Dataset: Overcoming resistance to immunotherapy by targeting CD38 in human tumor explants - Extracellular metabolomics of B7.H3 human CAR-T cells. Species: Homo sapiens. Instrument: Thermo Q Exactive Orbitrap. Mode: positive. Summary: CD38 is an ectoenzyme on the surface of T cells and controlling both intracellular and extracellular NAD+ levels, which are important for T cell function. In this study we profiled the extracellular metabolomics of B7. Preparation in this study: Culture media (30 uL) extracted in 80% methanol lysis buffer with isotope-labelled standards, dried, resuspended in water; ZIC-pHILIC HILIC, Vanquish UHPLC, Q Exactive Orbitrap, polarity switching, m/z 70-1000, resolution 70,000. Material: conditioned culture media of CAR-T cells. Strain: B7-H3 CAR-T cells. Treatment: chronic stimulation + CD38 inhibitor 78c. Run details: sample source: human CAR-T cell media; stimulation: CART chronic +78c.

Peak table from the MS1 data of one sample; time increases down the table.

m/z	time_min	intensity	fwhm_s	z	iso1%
180.077	3.92	3.3e5	12	-	-
220.082	3.92	2.8e5	14	-	-
215.066	3.94	2.3e6	24	-	-
186.076	3.94	1.5e6	41	1	13
196.060	3.94	9.7e5	24	-	-
214.155	3.94	6.9e5	23	-	-
158.081	3.94	6.2e5	34	-	-
152.093	3.94	4.9e5	20	-	-
297.054	3.94	3.6e5	21	-	-
90.091	3.94	2.0e5	24	-	-
343.064	3.96	7.1e5	41	-	-
172.052	3.96	5.8e5	13	-	-
296.124	3.96	5.6e5	31	-	-
175.083	3.96	4.2e5	14	-	-
257.059	3.96	3.0e5	23	-	-
200.165	3.96	2.6e5	149	-	-
222.080	3.96	2.4e5	23	-	-
335.127	3.97	4.2e5	27	-	-
357.088	3.97	3.0e5	36	-	-
186.113	3.97	2.9e5	21	-	-
291.116	3.97	2.3e5	28	-	-
192.102	3.97	2.3e5	138	-	-
251.114	3.97	2.1e5	19	-	-
343.113	3.99	9.4e5	23	1	14
402.127	3.99	3.8e5	30	-	-
172.067	4.01	5.5e5	15	-	-
335.122	4.01	5.1e5	15	-	-
148.060	4.01	4.5e5	12	-	-
197.064	4.01	3.8e5	16	-	-
214.108	4.01	2.5e5	33	-	-
250.051	4.01	2.0e5	31	-	-
197.129	4.03	1.0e6	22	-	-
180.078	4.03	5.9e5	9	-	-
217.082	4.03	4.9e5	20	-	-
243.061	4.03	3.4e5	21	-	-
213.087	4.05	1.7e6	58	-	-
216.143	4.05	2.3e5	28	-	-
258.074	4.05	2.1e5	31	-	-
194.081	4.07	5.6e5	22	-	-
173.058	4.07	4.4e5	15	-	-
301.041	4.07	4.3e5	23	-	-
85.076	4.09	1.5e6	5	-	-
103.087	4.09	7.8e5	7	-	-
355.051	4.09	2.3e5	9	-	-
250.038	4.09	2.0e5	14	-	-
229.082	4.11	1.5e6	19	1	10
252.108	4.11	1.2e6	20	-	-
140.107	4.11	5.3e5	16	-	-
381.155	4.11	5.3e5	34	-	-
215.139	4.13	1.9e6	28	-	-
230.066	4.15	8.9e5	17	-	-
180.093	4.15	5.0e5	29	-	-
410.138	4.15	3.7e5	33	-	-
198.057	4.15	2.6e5	17	-	-
290.269	4.15	2.4e5	74	-	-
482.215	4.15	2.4e5	41	-	-
180.102	4.15	2.1e5	12	-	-
226.119	4.17	7.9e5	31	-	-
254.064	4.17	7.2e5	13	-	-
224.012	4.17	4.9e5	25	-	-
206.083	4.17	4.1e5	30	-	-
199.072	4.17	2.7e5	46	-	-
130.050	4.19	1.3e6	5	-	-
383.218	4.19	2.2e5	94	-	-
111.092	4.21	8.3e5	7	-	-
126.103	4.21	7.4e5	7	-	-
217.104	4.21	3.6e5	16	-	-
283.064	4.21	3.0e5	23	-	-
162.076	4.23	1.8e6	32	-	-
120.066	4.23	1.5e6	35	-	-
258.108	4.23	1.3e6	19	1	12
284.060	4.23	8.6e5	27	-	-
227.103	4.23	7.3e5	45	-	-
490.176	4.23	4.9e5	46	-	-
181.084	4.23	3.6e5	31	-	-
160.097	4.23	3.3e5	43	-	-
141.102	4.23	3.2e5	41	-	-
271.112	4.23	3.1e5	16	-	-
147.077	4.23	2.0e5	42	-	-
137.082	4.25	1.3e6	6	-	-
481.212	4.25	9.1e5	39	-	-
179.093	4.25	8.7e5	23	-	-
222.087	4.25	7.3e5	30	-	-
152.093	4.25	3.7e5	35	-	-
368.136	4.25	3.2e5	15	-	-
194.104	4.25	2.5e5	13	-	-
177.114	4.25	2.4e5	22	-	-
386.146	4.25	2.3e5	10	-	-
197.104	4.25	2.3e5	12	-	-
135.067	4.25	2.1e5	9	-	-
225.123	4.25	2.1e5	37	-	-
72.044	4.25	2.0e5	27	-	-
189.113	4.25	2.0e5	13	-	-
190.098	4.25	2.0e5	29	-	-
180.095	4.26	7.4e5	31	-	-
203.053	4.26	5.3e5	14	-	-
147.088	4.26	3.4e5	13	-	-
307.026	4.26	3.4e5	16	-	-
224.093	4.26	2.4e5	27	-	-
180.066	4.28	1.3e6	23	-	-
